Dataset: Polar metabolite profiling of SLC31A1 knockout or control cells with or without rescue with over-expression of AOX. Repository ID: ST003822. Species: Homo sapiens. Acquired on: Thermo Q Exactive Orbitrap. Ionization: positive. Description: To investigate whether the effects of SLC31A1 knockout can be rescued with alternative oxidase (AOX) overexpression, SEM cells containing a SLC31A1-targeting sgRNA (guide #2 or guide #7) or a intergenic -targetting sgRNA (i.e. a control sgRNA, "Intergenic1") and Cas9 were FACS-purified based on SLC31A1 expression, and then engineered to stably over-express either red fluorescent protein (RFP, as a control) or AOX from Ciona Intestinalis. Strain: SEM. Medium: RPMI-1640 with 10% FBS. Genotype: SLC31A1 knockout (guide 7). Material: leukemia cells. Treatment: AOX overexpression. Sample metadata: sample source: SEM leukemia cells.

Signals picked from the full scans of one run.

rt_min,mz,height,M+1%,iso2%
1.83,153.091,5.7e4,-,-
1.83,191.143,4.7e4,-,-
1.83,156.138,4.2e4,-,-
1.86,520.332,3.6e5,22,-
1.86,177.074,1.1e5,-,-
1.86,760.518,6.2e4,-,-
1.88,564.356,1.8e5,35,-
1.88,163.133,1.6e5,-,-
1.88,802.623,1.1e5,-,-
1.88,161.046,1.1e5,-,-
1.88,837.537,6.0e4,-,-
1.88,371.314,5.9e4,-,-
1.88,864.568,5.3e4,-,-
1.88,242.175,4.7e4,-,-
1.90,816.639,2.7e5,-,-
1.90,237.169,1.8e5,-,-
1.90,91.054,8.5e4,-,-
1.90,749.612,8.4e4,-,-
1.90,888.562,6.9e4,-,-
1.90,281.139,6.3e4,-,-
1.90,841.567,6.1e4,-,-
1.90,788.684,5.2e4,-,-
1.93,265.082,1.0e5,-,-
1.93,162.038,7.5e4,-,-
1.95,198.185,1.8e5,-,-
1.95,842.653,1.5e5,-,-
1.95,272.186,5.8e4,-,-
1.98,775.632,2.9e5,-,-
1.98,352.131,1.6e5,-,-
1.98,473.082,1.4e5,-,-
1.98,648.625,8.1e4,-,-
1.98,870.987,7.2e4,-,-
1.98,371.226,4.7e4,-,-
2.00,209.153,1.5e5,-,-
2.00,501.114,1.3e5,-,-
2.00,250.063,1.3e5,-,-
2.00,181.159,6.8e4,-,-
2.00,155.107,6.6e4,-,-
2.00,203.062,5.7e4,-,-
2.00,415.210,5.6e4,-,-
2.03,193.159,1.1e5,-,-
2.03,378.986,1.1e5,-,-
2.03,487.099,9.1e4,-,-
2.03,223.180,8.7e4,-,-
2.03,220.133,7.5e4,-,-
2.03,241.154,4.8e4,-,-
2.05,245.194,1.5e5,-,-
2.05,290.268,6.5e4,-,-
2.05,444.378,6.3e4,-,-
2.08,86.060,4.2e4,-,-
2.10,266.075,1.9e5,-,-
2.10,208.169,7.7e4,-,-
2.10,183.102,7.5e4,-,-
2.10,247.088,5.3e4,-,-
2.13,337.102,1.0e5,-,-
2.13,274.274,9.5e4,-,-
2.13,241.170,7.5e4,-,-
2.13,432.309,5.5e4,-,-
2.15,193.143,2.5e5,-,-
2.15,357.087,2.2e5,-,-
2.15,393.158,1.7e5,-,-
2.15,356.013,1.5e5,-,-
2.15,180.175,9.9e4,-,-
2.15,302.243,9.1e4,-,-
2.15,732.580,8.3e4,-,-
2.15,468.973,8.2e4,-,-
2.15,202.180,7.4e4,-,-
2.15,776.637,6.9e4,-,-
2.15,223.154,6.7e4,-,-
2.15,210.170,6.6e4,-,-
2.15,297.134,6.5e4,-,-
2.15,310.110,6.5e4,-,-
2.15,242.175,4.7e4,-,-
2.15,90.091,4.5e4,-,-
2.18,344.226,4.3e5,14,-
2.18,212.164,3.6e5,-,-
2.18,307.187,3.0e5,-,-
2.18,207.124,1.8e5,-,-
2.18,230.092,1.6e5,-,-
2.18,230.175,1.6e5,-,-
2.18,252.098,1.5e5,-,-
2.18,380.035,1.5e5,-,-
2.18,516.008,1.1e5,-,-
2.18,230.248,1.1e5,-,-
2.18,216.196,9.7e4,-,-
2.18,331.139,9.0e4,-,-
2.18,451.061,8.7e4,-,-
2.18,843.656,8.2e4,-,-
2.18,156.138,8.0e4,-,-
2.18,373.060,7.6e4,-,-
2.18,163.148,6.1e4,-,-
2.18,136.112,5.8e4,-,-
2.18,209.092,5.5e4,-,-
2.18,142.123,5.1e4,-,-
2.20,222.031,3.7e5,-,-
2.20,300.201,3.3e5,-,-
2.20,180.102,1.2e5,-,-
2.20,236.047,1.1e5,-,-
2.20,403.123,1.1e5,-,-
2.20,475.091,1.0e5,-,-
